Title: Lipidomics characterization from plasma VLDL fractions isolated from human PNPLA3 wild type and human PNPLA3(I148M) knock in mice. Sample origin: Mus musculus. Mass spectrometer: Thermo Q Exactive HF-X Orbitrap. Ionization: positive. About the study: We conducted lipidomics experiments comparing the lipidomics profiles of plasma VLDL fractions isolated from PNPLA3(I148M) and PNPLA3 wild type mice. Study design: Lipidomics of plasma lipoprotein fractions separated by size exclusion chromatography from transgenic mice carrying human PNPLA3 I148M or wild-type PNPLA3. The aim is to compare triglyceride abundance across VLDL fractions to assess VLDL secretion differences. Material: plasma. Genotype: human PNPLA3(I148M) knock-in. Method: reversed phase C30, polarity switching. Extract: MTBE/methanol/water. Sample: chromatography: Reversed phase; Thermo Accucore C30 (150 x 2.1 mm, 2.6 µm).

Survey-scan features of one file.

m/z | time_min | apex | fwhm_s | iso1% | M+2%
216.146 | 17.33 | 1.2e5 | 19 | - | -
227.212 | 17.35 | 1.4e5 | 56 | - | -
381.150 | 17.35 | 1.3e5 | 26 | - | -
296.171 | 17.35 | 1.0e5 | 7 | - | -
430.364 | 17.38 | 1.4e5 | 6 | - | -
224.925 | 17.38 | 1.2e5 | 27 | - | -
320.256 | 17.38 | 1.2e5 | 9 | - | -
329.157 | 17.38 | 1.0e5 | 11 | - | -
456.420 | 17.39 | 2.1e5 | 9 | - | -
770.691 | 17.41 | 1.3e5 | 21 | - | -
432.238 | 17.41 | 1.3e5 | 6 | - | -
541.451 | 17.41 | 1.2e5 | 22 | - | -
246.243 | 17.41 | 1.0e5 | 7 | - | -
457.277 | 17.42 | 2.3e5 | 268 | - | -
723.515 | 17.42 | 1.5e5 | 21 | - | -
562.576 | 17.42 | 1.3e5 | 19 | - | -
294.228 | 17.42 | 1.3e5 | 8 | - | -
413.324 | 17.42 | 1.2e5 | 8 | - | -
753.614 | 17.42 | 1.2e5 | 9 | - | -
238.166 | 17.42 | 1.1e5 | 6 | - | -
339.214 | 17.44 | 1.4e5 | 123 | - | -
373.183 | 17.44 | 1.3e5 | 27 | - | -
279.158 | 17.44 | 1.3e5 | 26 | - | -
207.149 | 17.44 | 1.1e5 | 5 | - | -
263.149 | 17.44 | 1.0e5 | 8 | - | -
309.131 | 17.45 | 1.7e5 | 40 | - | -
240.153 | 17.45 | 1.4e5 | 50 | - | -
337.160 | 17.47 | 1.2e5 | 11 | - | -
615.581 | 17.48 | 2.6e5 | 6 | 58 | -
306.031 | 17.48 | 1.7e5 | 31 | - | -
222.171 | 17.48 | 1.3e5 | 10 | - | -
593.598 | 17.50 | 3.5e5 | 6 | 43 | -
592.568 | 17.50 | 1.8e5 | 42 | - | -
251.223 | 17.50 | 1.4e5 | 15 | - | -
647.627 | 17.50 | 1.3e5 | 7 | - | -
341.157 | 17.50 | 1.2e5 | 28 | - | -
360.324 | 17.50 | 1.0e5 | 5 | - | -
210.099 | 17.51 | 1.3e5 | 12 | - | -
235.192 | 17.51 | 1.3e5 | 47 | - | -
212.176 | 17.51 | 1.1e5 | 7 | - | -
577.568 | 17.53 | 3.7e5 | 180 | - | -
564.536 | 17.53 | 2.1e5 | 138 | - | -
307.249 | 17.53 | 1.5e5 | 175 | - | -
497.425 | 17.53 | 1.4e5 | 11 | - | -
429.319 | 17.53 | 1.4e5 | 48 | - | -
251.125 | 17.53 | 1.4e5 | 70 | - | -
390.298 | 17.53 | 1.3e5 | 9 | - | -
668.618 | 17.53 | 1.3e5 | 38 | - | -
792.671 | 17.54 | 2.4e5 | 12 | 62 | -
245.136 | 17.54 | 1.4e5 | 8 | - | -
277.202 | 17.54 | 1.3e5 | 40 | - | -
726.612 | 17.54 | 1.3e5 | 61 | - | -
267.193 | 17.54 | 1.3e5 | 11 | - | -
419.315 | 17.54 | 1.1e5 | 14 | - | -
740.640 | 17.55 | 1.6e5 | 11 | - | -
241.070 | 17.55 | 1.4e5 | 20 | - | -
203.150 | 17.55 | 1.3e5 | 45 | - | -
256.087 | 17.55 | 1.2e5 | 5 | - | -
797.627 | 17.57 | 2.3e5 | 9 | - | -
747.524 | 17.57 | 1.4e5 | 65 | - | -
233.154 | 17.57 | 1.3e5 | 34 | - | -
254.161 | 17.58 | 1.8e5 | 343 | - | -
242.035 | 17.58 | 1.4e5 | 21 | - | -
209.165 | 17.58 | 1.3e5 | 52 | - | -
321.264 | 17.58 | 1.3e5 | 25 | - | -
311.145 | 17.58 | 1.3e5 | 9 | - | -
224.925 | 17.58 | 1.2e5 | 23 | - | -
745.596 | 17.60 | 1.5e5 | 7 | - | -
430.364 | 17.60 | 1.0e5 | 12 | - | -
768.663 | 17.61 | 1.1e5 | 7 | - | -
716.553 | 17.61 | 1.1e5 | 13 | - | -
503.494 | 17.63 | 1.8e5 | 182 | - | -
263.187 | 17.63 | 1.5e5 | 17 | - | -
341.230 | 17.63 | 1.2e5 | 22 | - | -
231.120 | 17.64 | 2.2e5 | 328 | - | -
956.876 | 17.64 | 1.6e5 | 7 | 70 | -
275.117 | 17.66 | 1.3e5 | 10 | - | -
919.880 | 17.67 | 2.4e5 | 5 | 66 | -
222.135 | 17.67 | 1.6e5 | 76 | - | -
770.690 | 17.67 | 1.4e5 | 15 | - | -
703.541 | 17.67 | 1.3e5 | 12 | - | -
366.139 | 17.67 | 1.2e5 | 31 | - | -
279.158 | 17.67 | 1.1e5 | 10 | - | -
661.661 | 17.69 | 1.5e5 | 9 | - | -
801.495 | 17.69 | 1.2e5 | 16 | - | -
413.324 | 17.70 | 1.3e5 | 6 | - | -
340.332 | 17.72 | 1.5e5 | 25 | - | -
248.187 | 17.72 | 1.2e5 | 23 | - | -
549.483 | 17.72 | 1.2e5 | 9 | - | -
751.633 | 17.72 | 1.1e5 | 11 | - | -
331.209 | 17.73 | 1.5e5 | 107 | - | -
240.190 | 17.73 | 1.3e5 | 57 | - | -
315.123 | 17.73 | 1.2e5 | 20 | - | -
293.172 | 17.75 | 1.4e5 | 56 | - | -
408.333 | 17.75 | 1.3e5 | 7 | - | -
204.124 | 17.75 | 1.3e5 | 12 | - | -
203.150 | 17.75 | 1.3e5 | 6 | - | -
676.604 | 17.76 | 3.9e5 | 6 | 43 | -
965.866 | 17.76 | 1.7e5 | 4 | - | -
759.674 | 17.76 | 1.6e5 | 11 | - | -
987.847 | 17.76 | 1.5e5 | 5 | - | -
245.172 | 17.76 | 1.4e5 | 15 | - | -
302.234 | 17.76 | 1.3e5 | 38 | - | -
218.108 | 17.76 | 1.2e5 | 66 | - | -
740.579 | 17.76 | 1.2e5 | 11 | - | -
761.672 | 17.76 | 1.2e5 | 4 | - | -
254.169 | 17.76 | 1.0e5 | 5 | - | -
440.386 | 17.76 | 1.0e5 | 9 | - | -
272.970 | 17.77 | 1.4e5 | 17 | - | -
228.146 | 17.77 | 1.2e5 | 34 | - | -
667.664 | 17.77 | 1.2e5 | 7 | - | -
272.186 | 17.77 | 1.1e5 | 17 | - | -
217.120 | 17.77 | 1.0e5 | 21 | - | -
283.070 | 17.77 | 1.0e5 | 27 | - | -
221.176 | 17.79 | 2.0e5 | 453 | - | -
557.446 | 17.79 | 1.4e5 | 27 | - | -
647.627 | 17.79 | 1.3e5 | 9 | - | -
618.562 | 17.79 | 1.3e5 | 4 | - | -
309.167 | 17.79 | 1.3e5 | 8 | - | -
476.307 | 17.79 | 1.3e5 | 6 | - | -
256.087 | 17.79 | 1.2e5 | 11 | - | -
1071.941 | 17.79 | 1.1e5 | 13 | - | -
228.117 | 17.80 | 1.3e5 | 13 | - | -
801.686 | 17.80 | 1.2e5 | 7 | - | -
251.223 | 17.80 | 1.2e5 | 15 | - | -
261.196 | 17.80 | 1.1e5 | 9 | - | -
320.256 | 17.80 | 1.1e5 | 14 | - | -
214.180 | 17.82 | 1.4e5 | 24 | - | -
510.403 | 17.83 | 1.3e5 | 17 | - | -
220.935 | 17.83 | 1.2e5 | 17 | - | -
210.085 | 17.83 | 1.1e5 | 8 | - | -
573.901 | 17.85 | 2.9e5 | 7 | - | -
295.224 | 17.85 | 1.3e5 | 9 | - | -
541.451 | 17.85 | 1.0e5 | 11 | - | -
497.425 | 17.86 | 1.5e5 | 40 | - | -
552.478 | 17.86 | 1.4e5 | 11 | - | -
381.341 | 17.86 | 1.3e5 | 48 | - | -
281.234 | 17.86 | 1.2e5 | 35 | - | -
278.269 | 17.86 | 1.1e5 | 7 | - | -
215.176 | 17.88 | 1.5e5 | 231 | - | -
335.978 | 17.88 | 1.3e5 | 24 | - | -
329.157 | 17.89 | 1.2e5 | 8 | - | -
207.149 | 17.91 | 1.1e5 | 9 | - | -
432.238 | 17.91 | 1.1e5 | 17 | - | -
210.099 | 17.92 | 1.3e5 | 22 | - | -
271.177 | 17.92 | 1.3e5 | 57 | - | -
270.156 | 17.94 | 1.1e5 | 7 | - | -
1055.945 | 17.95 | 3.6e5 | 8 | 89 | -
744.593 | 17.95 | 2.2e5 | 5 | - | -
1026.933 | 17.95 | 1.7e5 | 4 | - | -
1011.917 | 17.95 | 1.7e5 | 4 | - | -
210.180 | 17.97 | 2.0e5 | 432 | - | -
513.420 | 17.97 | 1.2e5 | 11 | - | -
277.069 | 17.97 | 1.0e5 | 5 | - | -
648.630 | 17.98 | 1.6e5 | 4 | - | -
392.288 | 17.98 | 1.3e5 | 28 | - | -
364.305 | 17.98 | 1.1e5 | 11 | - | -
577.515 | 17.98 | 1.1e5 | 14 | - | -
791.690 | 17.98 | 1.1e5 | 7 | - | -
341.157 | 17.99 | 1.3e5 | 31 | - | -
204.124 | 17.99 | 1.0e5 | 7 | - | -
240.153 | 18.01 | 1.4e5 | 36 | - | -
517.510 | 18.02 | 1.4e5 | 11 | - | -
302.234 | 18.02 | 1.2e5 | 11 | - | -
785.688 | 18.02 | 1.1e5 | 17 | - | -
668.618 | 18.04 | 1.3e5 | 39 | - | -
1071.941 | 18.04 | 1.2e5 | 6 | - | -
214.050 | 18.05 | 2.1e5 | 357 | - | -
311.145 | 18.05 | 1.4e5 | 38 | - | -
378.321 | 18.05 | 1.3e5 | 18 | - | -
413.324 | 18.05 | 1.2e5 | 8 | - | -
315.122 | 18.05 | 1.2e5 | 6 | - | -
634.633 | 18.05 | 1.1e5 | 11 | - | -
605.600 | 18.07 | 3.3e5 | 159 | - | -
408.332 | 18.07 | 1.5e5 | 30 | - | -
338.108 | 18.07 | 1.4e5 | 14 | - | -
267.193 | 18.07 | 1.2e5 | 9 | - | -
341.112 | 18.07 | 1.2e5 | 29 | - | -
222.171 | 18.08 | 1.3e5 | 14 | - | -
230.175 | 18.08 | 1.2e5 | 32 | - | -
240.108 | 18.08 | 1.2e5 | 10 | - | -
534.544 | 18.10 | 2.4e5 | 124 | - | -
306.031 | 18.10 | 1.5e5 | 24 | - | -
207.149 | 18.10 | 1.3e5 | 12 | - | -
201.123 | 18.10 | 1.1e5 | 7 | - | -
353.230 | 18.10 | 1.1e5 | 12 | - | -
213.171 | 18.11 | 1.8e5 | 73 | - | -
726.612 | 18.11 | 1.6e5 | 47 | - | -
282.118 | 18.11 | 1.4e5 | 44 | - | -
295.224 | 18.11 | 1.3e5 | 9 | - | -
212.176 | 18.11 | 1.2e5 | 18 | - | -
335.219 | 18.11 | 1.2e5 | 28 | - | -
261.196 | 18.11 | 1.2e5 | 8 | - | -
266.223 | 18.11 | 1.1e5 | 16 | - | -
235.130 | 18.13 | 2.7e5 | 384 | - | -
264.181 | 18.13 | 1.3e5 | 7 | - | -
337.161 | 18.13 | 1.2e5 | 15 | - | -
761.673 | 18.13 | 1.2e5 | 8 | - | -
249.146 | 18.13 | 1.1e5 | 11 | - | -
211.144 | 18.13 | 1.1e5 | 11 | - | -
